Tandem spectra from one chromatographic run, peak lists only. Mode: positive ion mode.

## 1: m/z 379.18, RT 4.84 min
TALL, over 40%: 269.1174, 287.1277, 297.1482, 315.1221, 315.1587, 333.1336, 343.1552, 361.1288, 361.1672, 379.1803

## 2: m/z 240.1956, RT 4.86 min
TALL, over 40%: 104.0706, 240.1958
MEDIUM, 10 to 40%: 87.0441, 172.1332
SHORT, up to 10%: 86.0601, 98.0601, 109.1011, 112.1120, 116.0706, 170.1175

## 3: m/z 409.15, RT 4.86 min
TALL, over 40%: 299.1274, 327.1224, 345.1339, 363.1423, 373.1249, 391.1335, 409.1482
MEDIUM, 10 to 40%: 345.1712, 373.1706, 391.1855

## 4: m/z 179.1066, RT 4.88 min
TALL, over 40%: 133.1012, 161.0961, 179.1063
MEDIUM, 10 to 40%: 105.0699, 107.0855, 119.0855, 121.0648, 123.0804, 137.0961
SHORT, up to 10%: 93.0699

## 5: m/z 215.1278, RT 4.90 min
TALL, over 40%: 155.1066
MEDIUM, 10 to 40%: 95.0855, 97.0648, 111.0804, 113.0960, 139.0753
SHORT, up to 10%: 83.0856, 137.0961, 157.0859, 161.0961

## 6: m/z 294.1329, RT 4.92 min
TALL, over 40%: 150.0913, 258.1122, 276.1225, 294.1331
MEDIUM, 10 to 40%: 138.0913, 202.1223, 230.1174, 248.1272
SHORT, up to 10%: 111.0441, 139.0388

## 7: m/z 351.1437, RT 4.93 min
TALL, over 40%: 241.1223, 259.1328, 287.1275, 305.1381, 315.1222, 333.1341, 351.1437
MEDIUM, 10 to 40%: 199.1115, 245.1167, 269.1171

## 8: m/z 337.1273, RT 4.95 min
TALL, over 40%: 164.0707, 245.1176, 273.1125, 273.1485, 291.1230, 301.1434, 319.1189, 319.1555, 337.1273
MEDIUM, 10 to 40%: 182.0813

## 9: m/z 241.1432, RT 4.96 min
TALL, over 40%: 107.0855, 111.0804, 165.0910, 181.1222, 223.1329, 241.1433
MEDIUM, 10 to 40%: 97.0284, 125.0960, 139.0753, 163.1117

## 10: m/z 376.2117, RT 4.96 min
TALL, over 40%: 376.2119
MEDIUM, 10 to 40%: 206.1176, 358.2025
SHORT, up to 10%: 93.0699, 107.0855, 125.0961, 153.0912, 298.1783, 332.2224, 340.1930

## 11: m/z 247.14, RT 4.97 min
TALL, over 40%: 202.1226
MEDIUM, 10 to 40%: 174.0914, 174.1276, 230.1176
SHORT, up to 10%: 148.1122, 176.1070, 184.1120, 200.0942, 212.1070, 229.1361

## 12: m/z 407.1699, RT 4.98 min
TALL, over 40%: 297.1477, 325.1434, 343.1548, 371.1503, 389.1611, 407.1717
MEDIUM, 10 to 40%: 283.1335, 315.1586, 343.1178, 361.1674

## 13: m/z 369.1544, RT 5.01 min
TALL, over 40%: 173.1324, 241.1216, 245.1170, 259.1329, 287.1275, 305.1381, 315.1219, 323.1493, 333.1327, 351.1443

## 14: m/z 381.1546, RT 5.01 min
TALL, over 40%: 229.1221, 257.1174, 271.1326, 299.1275, 317.1383, 335.1486, 345.1333, 345.1706, 363.1442, 381.1543

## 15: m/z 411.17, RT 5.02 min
TALL, over 40%: 241.1227, 283.1326, 287.1277, 301.1433, 329.1385, 347.1498, 365.1615, 375.1442, 393.1544, 411.1649

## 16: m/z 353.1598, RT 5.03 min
TALL, over 40%: 229.1219, 243.1377, 271.1325, 289.1432, 317.1385, 335.1500, 353.1598
MEDIUM, 10 to 40%: 187.1118, 215.1069, 307.1541

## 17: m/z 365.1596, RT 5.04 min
TALL, over 40%: 241.1223, 255.1377, 283.1326, 301.1430, 319.1544, 329.1385, 347.1500, 365.1605
MEDIUM, 10 to 40%: 213.1276, 273.1486

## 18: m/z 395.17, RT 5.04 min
TALL, over 40%: 229.1221, 271.1326, 285.1483, 313.1428, 331.1171, 331.1543, 349.1651, 359.1492, 377.1617, 395.1708

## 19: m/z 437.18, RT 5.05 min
TALL, over 40%: 267.1381, 309.1484, 313.1425, 327.1592, 337.1433, 355.1547, 373.1678, 391.1806, 401.1607, 419.1770

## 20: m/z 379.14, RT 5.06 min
TALL, over 40%: 297.1481, 315.1225, 315.1586, 333.1330, 343.1550, 361.1279, 361.1657, 379.1379
MEDIUM, 10 to 40%: 269.1175, 287.1277

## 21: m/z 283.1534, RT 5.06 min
TALL, over 40%: 163.1118, 209.0809, 283.1534
MEDIUM, 10 to 40%: 103.0390, 163.0753, 181.0860, 181.1222, 191.0703, 247.1326, 265.1432

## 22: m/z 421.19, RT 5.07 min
TALL, over 40%: 339.1591, 357.1309, 357.1715, 385.1685, 403.1303, 403.1848, 421.1895
MEDIUM, 10 to 40%: 311.1273, 329.1389, 375.1405

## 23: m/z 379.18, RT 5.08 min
TALL, over 40%: 269.1171, 287.1277, 297.1481, 315.1220, 315.1588, 333.1334, 343.1549, 361.1288, 361.1656, 379.1760

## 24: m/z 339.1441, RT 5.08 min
TALL, over 40%: 81.0700, 109.0649, 141.0910, 229.1226, 257.1170, 275.1281, 293.1378, 303.1224, 321.1341, 339.1436

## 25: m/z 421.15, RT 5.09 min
TALL, over 40%: 421.1484
MEDIUM, 10 to 40%: 297.1476, 311.1272, 339.1595, 357.1311, 357.1720, 375.1394, 385.1677, 403.1389, 403.1843

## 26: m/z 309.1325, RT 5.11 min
TALL, over 40%: 203.1064, 217.1223, 245.1174, 263.1279, 277.0740, 291.1237, 309.1324
MEDIUM, 10 to 40%: 199.1120, 227.1073, 273.1125

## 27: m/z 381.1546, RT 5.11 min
TALL, over 40%: 229.1227, 243.1375, 271.1329, 289.1437, 299.1275, 317.1385, 335.1487, 345.1340, 363.1452, 381.1536

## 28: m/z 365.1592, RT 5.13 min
TALL, over 40%: 255.1379, 273.1487, 283.1326, 301.1429, 319.1544, 329.1381, 347.1496, 365.1599
MEDIUM, 10 to 40%: 241.1225, 259.1326

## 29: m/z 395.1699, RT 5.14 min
TALL, over 40%: 271.1327, 285.1482, 313.1429, 331.1544, 341.1386, 359.1497, 377.1616, 395.1698
MEDIUM, 10 to 40%: 243.1384, 253.1221

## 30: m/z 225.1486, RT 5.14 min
TALL, over 40%: 85.0284, 123.1167, 207.1379
MEDIUM, 10 to 40%: 225.1485
SHORT, up to 10%: 107.0854, 121.1011, 125.0960, 149.0960, 151.0753, 167.1066

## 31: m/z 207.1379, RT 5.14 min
TALL, over 40%: 85.0285, 123.1168
MEDIUM, 10 to 40%: 207.1380
SHORT, up to 10%: 81.0700, 151.0754, 189.1274

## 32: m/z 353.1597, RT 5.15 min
TALL, over 40%: 229.1225, 243.1377, 271.1331, 289.1434, 307.1542, 317.1386, 335.1493, 353.1599
MEDIUM, 10 to 40%: 187.1120, 275.1277

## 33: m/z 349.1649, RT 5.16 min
TALL, over 40%: 171.1170, 183.1169, 229.1226, 257.1534, 285.1483, 303.1592, 313.1428, 331.1183, 331.1546, 349.1656

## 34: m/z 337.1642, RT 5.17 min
TALL, over 40%: 217.1224, 273.1484, 319.1180, 319.1548, 337.1646
MEDIUM, 10 to 40%: 227.1072, 245.1167, 273.1125, 291.1226, 301.1434

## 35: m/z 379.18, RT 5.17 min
TALL, over 40%: 297.1480, 315.1220, 315.1589, 333.1336, 333.1709, 343.1548, 361.1278, 361.1664, 379.1769
MEDIUM, 10 to 40%: 269.1534

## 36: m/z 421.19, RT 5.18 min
TALL, over 40%: 357.1711, 403.1850, 421.1913
MEDIUM, 10 to 40%: 297.1479, 311.1636, 329.1389, 339.1599, 357.1332, 385.1663, 403.1387

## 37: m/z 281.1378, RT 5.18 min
TALL, over 40%: 111.0806, 127.1117, 217.1227, 221.1172, 263.1276, 281.1377
MEDIUM, 10 to 40%: 113.0234, 175.1120, 203.1069, 235.1328

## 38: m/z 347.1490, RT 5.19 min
TALL, over 40%: 301.1437, 329.1394, 347.1500
MEDIUM, 10 to 40%: 171.1170, 213.1271, 241.1223, 255.1379, 283.1328, 311.1639, 329.1756

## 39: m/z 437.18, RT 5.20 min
TALL, over 40%: 109.0650, 281.1527, 309.1478, 313.1432, 327.1597, 355.1548, 373.1659, 383.1455, 401.1586, 419.1745

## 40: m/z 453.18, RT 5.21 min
TALL, over 40%: 109.0648, 199.1120, 301.1422, 329.1389, 343.1550, 371.1460, 389.1560, 417.1478, 435.1627, 447.3483

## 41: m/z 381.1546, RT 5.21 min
TALL, over 40%: 105.0701, 229.1222, 271.1327, 289.1432, 299.1275, 317.1384, 335.1486, 345.1338, 363.1448, 381.1501

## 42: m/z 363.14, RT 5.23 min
TALL, over 40%: 317.1386, 345.1341, 345.1730, 363.1430
MEDIUM, 10 to 40%: 157.1012, 271.1329, 299.1277, 299.1642, 327.1229, 327.1622

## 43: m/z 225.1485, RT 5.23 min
TALL, over 40%: 85.0285, 99.0441, 107.0855, 109.0648, 123.0804, 123.1168, 149.0962, 167.1068, 207.1380, 225.1481

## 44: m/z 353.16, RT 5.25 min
TALL, over 40%: 229.1221, 243.1379, 261.1486, 271.1330, 289.1431, 307.1540, 317.1384, 335.1490, 353.1596
MEDIUM, 10 to 40%: 275.1279

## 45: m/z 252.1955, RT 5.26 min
TALL, over 40%: 252.1957
MEDIUM, 10 to 40%: 107.0855, 119.0856, 133.1012, 161.0962, 161.1326
SHORT, up to 10%: 105.0699, 121.1012, 217.1589, 235.1693

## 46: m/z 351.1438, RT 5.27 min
TALL, over 40%: 287.1276, 333.1337, 351.1428
MEDIUM, 10 to 40%: 241.1223, 245.1170, 259.1328, 305.1381, 315.1220, 315.1586, 333.1703

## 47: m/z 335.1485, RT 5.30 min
TALL, over 40%: 271.1328, 289.1435, 317.1390, 335.1486
MEDIUM, 10 to 40%: 159.1172, 229.1220, 243.1376, 299.1276, 299.1635, 317.1760

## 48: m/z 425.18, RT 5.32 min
TALL, over 40%: 297.1476, 301.1429, 315.1231, 315.1583, 325.1407, 343.1546, 361.1668, 389.1603, 407.1745, 425.1833

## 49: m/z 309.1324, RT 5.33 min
TALL, over 40%: 117.0910, 203.1065, 217.1223, 245.1172, 291.1226, 309.1322
MEDIUM, 10 to 40%: 159.1168, 173.1324, 263.1280, 291.1592

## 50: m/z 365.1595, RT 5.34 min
TALL, over 40%: 255.1378, 301.1427, 319.1538, 329.1381, 347.1494, 365.1591
MEDIUM, 10 to 40%: 157.1010, 259.1327, 273.1483, 283.1324

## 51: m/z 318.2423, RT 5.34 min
TALL, over 40%: 318.2425
MEDIUM, 10 to 40%: 289.2156
SHORT, up to 10%: 119.0857, 159.1169, 161.1327, 173.1324, 221.1536, 229.1948, 300.1250, 301.2159

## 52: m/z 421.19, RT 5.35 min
TALL, over 40%: 421.1913
MEDIUM, 10 to 40%: 293.1533, 311.1637, 339.1596, 357.1327, 357.1701, 375.1393, 385.1648, 403.1373, 403.1811

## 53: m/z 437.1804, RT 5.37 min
TALL, over 40%: 327.1585, 355.1543, 373.1655, 401.1591, 419.1732, 437.1843
MEDIUM, 10 to 40%: 241.1230, 281.1536, 313.1428, 391.1793

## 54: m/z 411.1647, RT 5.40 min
TALL, over 40%: 123.0806, 283.1318, 301.1429, 311.1267, 329.1382, 333.1329, 347.1492, 365.1597, 375.1401, 393.1498

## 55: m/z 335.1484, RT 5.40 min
TALL, over 40%: 243.1382, 271.1330, 289.1435, 317.1387, 335.1489
MEDIUM, 10 to 40%: 157.1011, 229.1225, 299.1276, 299.1639, 317.1756

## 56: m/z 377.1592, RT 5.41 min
TALL, over 40%: 377.1584
MEDIUM, 10 to 40%: 225.1277, 267.1377, 271.1328, 285.1485, 295.1325, 313.1429, 331.1542, 341.1388, 359.1495

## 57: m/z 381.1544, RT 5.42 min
TALL, over 40%: 229.1220, 271.1324, 299.1274, 317.1380, 317.1744, 335.1494, 345.1324, 345.1703, 363.1436, 381.1530

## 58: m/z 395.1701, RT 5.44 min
TALL, over 40%: 271.1326, 285.1484, 303.1585, 313.1428, 331.1542, 349.1654, 359.1494, 377.1588, 395.1696
MEDIUM, 10 to 40%: 341.1387

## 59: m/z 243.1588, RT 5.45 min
TALL, over 40%: 113.0960, 155.1067
MEDIUM, 10 to 40%: 95.0855, 97.0648, 107.0855, 121.1011, 123.0804, 149.0962, 207.1380
SHORT, up to 10%: 141.0910

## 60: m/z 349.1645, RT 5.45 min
TALL, over 40%: 285.1482, 303.1587, 313.1433, 331.1547, 349.1653
MEDIUM, 10 to 40%: 109.0648, 243.1376, 257.1535, 303.1227, 331.1169

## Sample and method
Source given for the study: environmental samples
Acquired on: Q Exactive
Material: seawater dissolved organic matter
Latitude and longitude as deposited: 34.85 N, 121.60 W
Method: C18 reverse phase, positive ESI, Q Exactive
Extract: PPL solid-phase extraction, methanol elution
Title: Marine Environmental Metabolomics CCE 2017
